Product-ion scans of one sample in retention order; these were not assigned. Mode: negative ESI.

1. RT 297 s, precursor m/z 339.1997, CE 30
 Peak m/z        RA
  339.200       999
  183.012        65
  227.115        18
   56.932        13

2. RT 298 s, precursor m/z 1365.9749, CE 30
 Peak m/z        RA
  414.421       999
 1174.853       948
  746.390       938
  594.389       898
  269.971       828
   55.922       706
   68.978       650

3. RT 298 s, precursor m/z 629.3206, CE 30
 Peak m/z        RA
   61.988       999
  152.996        37
  105.857        35
  230.142        32
  152.876        31
  105.995        31
  135.875        28
   59.021        25

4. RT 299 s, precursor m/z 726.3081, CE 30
 Peak m/z        RA
  115.920       999
  158.975       670
  388.386        83
  192.035        67
  280.909        66
   55.996        53
  110.021        52

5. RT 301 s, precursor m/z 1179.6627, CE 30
 Peak m/z        RA
  552.304       999
  327.232       907
  197.085       249
  314.198       195
  234.756       190
  165.793       174
   97.884       170

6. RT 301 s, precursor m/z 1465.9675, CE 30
 Peak m/z        RA
  991.990       999
 1416.578       837
  573.608       805
 1206.526       792
  115.899       759
  147.829       734
  299.743       729
  273.214       686

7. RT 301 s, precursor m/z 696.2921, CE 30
 Peak m/z        RA
  552.311       999
  128.960       943
  149.847       698
  544.521       691
  283.242       624
  376.396       576
  255.868       570
  124.828       563
  286.782       559
  344.759       553
   85.898       441

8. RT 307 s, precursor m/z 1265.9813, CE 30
 Peak m/z        RA
 1166.501       999
  931.483       882
   77.011       853
  100.857       839
  203.026       820
   57.973       757
  260.730       753

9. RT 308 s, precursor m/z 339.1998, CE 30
 Peak m/z        RA
  339.200       999
  183.012        28
   91.808        26
   83.400        17
  218.317        17
  268.430        16
   73.867        15
  300.437        15
  195.530        15
   77.824        14
   66.445        14
   64.748        13
   59.980        12
   56.116        12
   50.436        11
   53.753        11

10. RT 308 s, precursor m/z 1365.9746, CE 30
 Peak m/z        RA
   91.807       999
  745.262       586
  768.263       511
   76.413       486
   59.684       485
   67.650       425
   82.842       403
   53.951       390

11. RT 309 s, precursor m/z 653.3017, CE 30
 Peak m/z        RA
  653.301       999
   78.959       661
  447.137       119
  285.125        82
  308.028        67
  469.994        65
  403.033        62
  450.351        60
  466.195        59
  122.934        55

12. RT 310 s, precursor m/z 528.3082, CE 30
 Peak m/z        RA
  303.232       999
  341.251        94
  461.827        93
  124.058        69

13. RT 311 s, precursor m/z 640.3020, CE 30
 Peak m/z        RA
   96.970       999
   78.959       267
   96.960       138
  393.113        36
  364.867        34
  528.496        33
   57.085        26
   52.922        25

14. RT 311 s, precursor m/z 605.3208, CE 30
 Peak m/z        RA
   61.988       999
  410.679        37
  331.346        34
  137.090        30
  241.007        30
  119.939        28
  101.113        26
   52.033        21

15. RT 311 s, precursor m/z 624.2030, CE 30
 Peak m/z        RA
  152.996       999
   78.959       605
  196.895       423
  279.968       212
  179.893       181
  606.195       149
  141.961       146
  222.934       142
  207.077       141
  115.921       138
  624.200       132
  192.014       127
  128.140       124
  235.918       123
  361.128       106
  116.883       100

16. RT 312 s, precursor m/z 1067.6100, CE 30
 Peak m/z        RA
  327.233       999
  524.279       724
  283.243       362
  214.050       128
  718.746        88
  335.407        86
  331.701        71
   59.013        70
   61.030        65
   63.067        54

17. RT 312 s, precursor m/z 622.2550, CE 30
 Peak m/z        RA
  327.234       999
  524.276       620
   96.960       510
  283.243       421
  306.251       185
  152.996       183
  305.247       111
  308.750        81
  214.048        81
  113.840        80
  308.705        80
   90.967        80
  144.812        77
   78.959        76
   52.021        75
  238.942        69
   58.888        58

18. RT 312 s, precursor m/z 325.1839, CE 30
 Peak m/z        RA
  325.184       999
  183.012        88

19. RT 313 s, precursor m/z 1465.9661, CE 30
 Peak m/z        RA
  714.101       999
  693.839       926
  213.889       915
  118.978       911
   84.971       860
  220.758       762

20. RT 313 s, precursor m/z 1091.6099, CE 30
 Peak m/z        RA
  327.234       999
  524.279       389
  283.243       388
  225.198       256
   66.956       210

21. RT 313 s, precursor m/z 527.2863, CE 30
 Peak m/z        RA
  329.241       999
  284.246       976
  286.251       816
  328.237       793
  143.152       480

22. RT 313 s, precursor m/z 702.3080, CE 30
 Peak m/z        RA
  115.921       999
  158.976       374
  100.934        41
  391.025        38
   68.986        37

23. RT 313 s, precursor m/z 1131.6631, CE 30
 Peak m/z        RA
  303.233       999
  528.309       539
  347.326        97
  624.502        96
  365.377        89
  578.628        82
   55.996        57

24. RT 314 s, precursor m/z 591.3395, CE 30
 Peak m/z        RA
  304.236       999
  305.240       660
  531.321       420
  303.234       418
  306.243       234
   78.959       145
  327.233       141
  529.311       138
  480.438       123
  356.896       114

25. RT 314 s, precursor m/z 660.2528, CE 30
 Peak m/z        RA
  116.928       999
  327.233       459
  524.275       341
  283.243       201
  161.012       104
  447.108       102
   83.908        98
  632.577        96
  361.656        95
   78.959        92
  124.992        79
   96.959        78

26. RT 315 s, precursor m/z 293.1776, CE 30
 Peak m/z        RA
  293.179       999
  221.154       466
   96.960       411
  236.105       397
  220.147       240
  193.159       161
  233.009        74
  249.186        38
  192.114        29
  136.089        28
   71.013        21
  111.133        16

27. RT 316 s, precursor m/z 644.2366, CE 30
 Peak m/z        RA
  327.232       999
   96.960       388
  524.278       373
   78.959       294
  497.742       238
   50.902       216
   66.089       181
   53.027       177
   52.926       159

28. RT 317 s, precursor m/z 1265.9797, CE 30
 Peak m/z        RA
  798.982       999
 1011.752       925
  853.570       822
  245.285       727
  303.212       662
  211.845       621
   88.123       618
  232.175       617
   64.036       568

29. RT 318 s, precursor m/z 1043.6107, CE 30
 Peak m/z        RA
  327.233       999
  524.281       681
  283.244       348
  856.040       125
  933.814       109
  676.271       100
  179.134        98
  304.014        95
  270.772        90

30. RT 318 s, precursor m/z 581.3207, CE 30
 Peak m/z        RA
   61.988       999
  279.233        32
  270.898        24
  567.394        23
  374.994        22
  538.135        21
  303.233        20

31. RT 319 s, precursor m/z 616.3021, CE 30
 Peak m/z        RA
   96.970       999
   78.959       279
   96.960       141

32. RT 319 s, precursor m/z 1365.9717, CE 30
 Peak m/z        RA
 1145.344       999
  179.050       841
  540.055       811
  256.759       790
  167.053       743
   54.954       590

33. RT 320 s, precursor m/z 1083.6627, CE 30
 Peak m/z        RA
  279.233       999
  504.309       374
  242.080        23
  279.264        21

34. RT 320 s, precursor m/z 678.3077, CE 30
 Peak m/z        RA
  115.921       999
  158.975       513
  130.983        37
  116.921        30
  376.302        29
  100.933        28
  411.659        26
  577.178        24
   94.110        23
  190.096        22

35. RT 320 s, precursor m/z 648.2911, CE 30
 Peak m/z        RA
  279.233       999
  128.959       430
  504.308       269
  214.077        92
  473.127        74
  298.034        70
   84.924        63
   56.064        54

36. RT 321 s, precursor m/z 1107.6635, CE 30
 Peak m/z        RA
  279.233       999
  303.233       933
  504.312       504
  528.304       371
  953.388       227
  138.920       195

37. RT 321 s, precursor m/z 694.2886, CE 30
 Peak m/z        RA
  174.956       999
  146.961       715
  434.789        47
  371.669        46
   68.029        44
  135.029        42
   91.864        40
   63.033        37

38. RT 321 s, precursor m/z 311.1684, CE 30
 Peak m/z        RA
  311.169       999
  183.012        89

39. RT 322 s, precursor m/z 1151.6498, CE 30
 Peak m/z        RA
  112.986       999
  279.232       109
  163.095       105
  191.176        87
  194.899        86
   94.940        81

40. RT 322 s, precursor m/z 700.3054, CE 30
 Peak m/z        RA
  112.986       999
   96.969       113
   78.959        75
  180.972        67
   98.880        50
   58.926        38

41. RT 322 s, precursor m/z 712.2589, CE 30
 Peak m/z        RA
   90.934       999
  146.923       564
  457.551       143
  474.289       114
  589.660       113
  419.458       113
  250.934       109
  247.982       109
   78.959       109
  391.099       107
   60.954        88

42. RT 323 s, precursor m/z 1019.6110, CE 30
 Peak m/z        RA
  303.233       999
  500.276       215
  808.574        41
  270.931        40
  434.218        38
  205.195        38
  201.868        36
  289.058        35
  507.009        34
  100.112        33

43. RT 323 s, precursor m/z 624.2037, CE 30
 Peak m/z        RA
   78.959       999
  152.996       719
  104.954       458
  150.999       322
  361.982       312
  403.233       312
   52.932       239

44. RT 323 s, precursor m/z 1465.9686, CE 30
 Peak m/z        RA
 1037.057       999
  217.235       852
  361.070       840
  418.237       839
  258.056       787
   68.011       732
   83.032       719
   85.934       644

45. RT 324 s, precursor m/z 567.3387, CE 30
 Peak m/z        RA
  280.236       999
  281.239       691
  282.242       487
  279.233       430
  303.233       369
  507.318       120
  500.273        95
   78.959        67
  263.717        64
  498.901        63
  403.164        61
   69.881        52
   68.075        46

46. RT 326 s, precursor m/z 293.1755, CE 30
 Peak m/z        RA
  221.155       999
  236.105       988
  220.147       611
  293.179       561
  193.159       301
  233.009       142
  249.187       139
   96.960        89
  192.117        59
   71.014        48
  136.090        46
  253.231        44
  218.093        40
  108.131        36
  154.041        33

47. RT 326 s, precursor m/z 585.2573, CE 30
 Peak m/z        RA
  303.233       999
   61.988       371
  500.276       187
  304.238       185
  585.259       163
  259.244        70
  501.282        65
  400.377        54
  345.356        54
  454.264        52
  214.050        51

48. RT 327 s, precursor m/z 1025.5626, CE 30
 Peak m/z        RA
  303.233       999
  524.276       214
  142.178       184
  731.566       175
  796.114       173
   54.959       127

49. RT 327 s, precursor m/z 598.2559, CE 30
 Peak m/z        RA
  303.233       999
  152.996       331
   96.960       283
  500.277       282
  282.253       215
   78.959       150
  281.248        87
   61.988        78
  259.243        67
  241.010        62
  214.050        49
  596.706        48
  217.200        44
  198.086        43

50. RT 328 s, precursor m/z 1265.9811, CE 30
 Peak m/z        RA
  688.186       999
   90.064       848
  400.838       829
  304.353       768
  329.741       750
  147.856       742
  149.910       656
   84.042       634

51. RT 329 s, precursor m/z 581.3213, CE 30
 Peak m/z        RA
   61.988       999
  279.233        61
  206.021        42
  289.145        40
  291.123        40
  303.263        39
  208.852        37

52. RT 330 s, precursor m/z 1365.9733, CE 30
 Peak m/z        RA
  696.342       999
  159.906       948
  590.245       945
  671.529       938
  343.005       843
   67.100       711

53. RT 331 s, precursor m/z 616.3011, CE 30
 Peak m/z        RA
   96.970       999
   78.959       280
   96.960       171
  279.232        36
  329.249        32
  331.254        31
  166.870        30
   70.050        26
  353.048        26
  107.098        23

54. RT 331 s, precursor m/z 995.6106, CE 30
 Peak m/z        RA
  279.233       999
  476.278       194
  279.264        28

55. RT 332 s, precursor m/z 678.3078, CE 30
 Peak m/z        RA
  115.921       999
  158.976       533
  130.984        48
  328.049        48
   54.959        40
  259.996        39
  127.029        35

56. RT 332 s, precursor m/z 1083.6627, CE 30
 Peak m/z        RA
  279.232       999
  504.310       606
  224.070        52
  242.080        50
 1081.521        36
  918.917        34
  144.086        31

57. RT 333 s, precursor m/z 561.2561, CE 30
 Peak m/z        RA
  279.233       999
   61.988       319
  280.236       219
  561.254       101
  476.275        62
  460.965        54
  546.919        48

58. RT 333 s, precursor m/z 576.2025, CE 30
 Peak m/z        RA
  152.996       999
  279.233       872
   78.959       568
  196.894       501
  576.201       254
  179.892       178
  277.954       172
  366.876       170
  272.263       163
  269.173       159
  115.921       157
  235.918       148
  243.976       147
  118.067       124

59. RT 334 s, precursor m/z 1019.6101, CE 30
 Peak m/z        RA
  303.233       999
  500.278       431
  279.234       134
  196.038        86
  322.085        82
  385.783        82
  121.905        78
   90.042        71
   65.066        66
   63.989        63

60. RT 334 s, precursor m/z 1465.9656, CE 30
 Peak m/z        RA
 1182.423       999
  225.461       860
  117.218       748
   75.127       726
   88.312       658
   85.176       641
   62.438       609

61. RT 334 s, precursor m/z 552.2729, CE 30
 Peak m/z        RA
  267.233       999
  327.233       501
  283.243       206
  140.012       161
  226.769       135
  296.937       134
   65.014       111

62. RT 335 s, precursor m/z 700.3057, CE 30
 Peak m/z        RA
  112.986       999
  390.109        67
  631.010        61
   74.056        50

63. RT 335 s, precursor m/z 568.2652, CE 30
 Peak m/z        RA
  303.234       999
   78.959       559
  500.279       447
  259.242       138
  281.241        91
  162.967        90
  279.233        81
  289.735        75

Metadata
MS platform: Thermo Q Exactive Orbitrap
Method: negative mode
Run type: pooled QC
Sample: treatment: High Fat Diet; chromatography: Reversed phase; Imtakt Cadenza CD-C18 (150 x 2.1mm, 3um); sample source: Heart
Project: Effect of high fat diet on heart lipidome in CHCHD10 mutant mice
